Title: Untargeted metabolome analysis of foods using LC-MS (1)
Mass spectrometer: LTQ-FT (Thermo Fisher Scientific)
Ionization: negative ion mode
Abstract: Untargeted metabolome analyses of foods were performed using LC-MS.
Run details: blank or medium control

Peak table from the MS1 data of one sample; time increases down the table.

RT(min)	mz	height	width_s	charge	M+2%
91.32	359.259	6.8e3	14	1	-
91.38	690.521	2.2e3	24	-	-
91.43	271.226	3.8e3	158	-	-
91.54	359.259	7.6e3	13	1	4
91.93	313.236	5.2e3	114	1	-
92.04	690.506	2.3e3	13	-	-
92.04	613.786	2.2e3	13	-	-
92.09	357.244	3.5e3	27	-	-
92.09	339.197	2.3e3	57	-	-
92.38	257.211	4.2e3	43	1	-
92.54	339.234	4.0e3	94	-	-
92.54	343.265	2.2e3	228	-	-
92.60	613.776	2.4e3	17	-	-
92.77	271.226	6.5e3	84	-	-
92.77	357.244	3.6e3	57	-	-
92.77	339.197	2.3e3	34	1	-
93.10	690.513	2.4e3	40	-	-
93.16	613.786	2.4e3	16	-	-
93.21	271.226	7.1e3	46	-	-
93.43	297.242	2.2e3	97	-	-
93.48	339.234	4.0e3	17	1	-
93.54	690.540	2.2e3	43	-	-
93.99	329.231	2.2e3	24	-	-
94.10	339.234	4.5e3	50	-	-
94.10	481.969	3.7e3	70	-	-
94.22	339.197	2.5e3	50	-	-
94.27	544.960	9.9e3	67	1	-
94.33	480.965	4.8e4	74	-	-
94.60	313.236	2.2e3	77	-	-
94.66	357.244	3.5e3	33	-	-
94.66	299.257	3.5e3	220	-	-
94.88	339.197	2.2e3	13	-	-
94.99	784.436	6.1e3	13	1	87
94.99	854.474	3.5e3	13	1	-
94.99	804.493	3.0e3	13	1	-
94.99	613.808	2.5e3	36	-	-
95.04	613.797	2.3e3	33	-	-
95.20	339.234	4.8e3	46	-	-
95.26	339.197	2.8e3	39	-	-
95.31	357.244	3.7e3	39	-	-
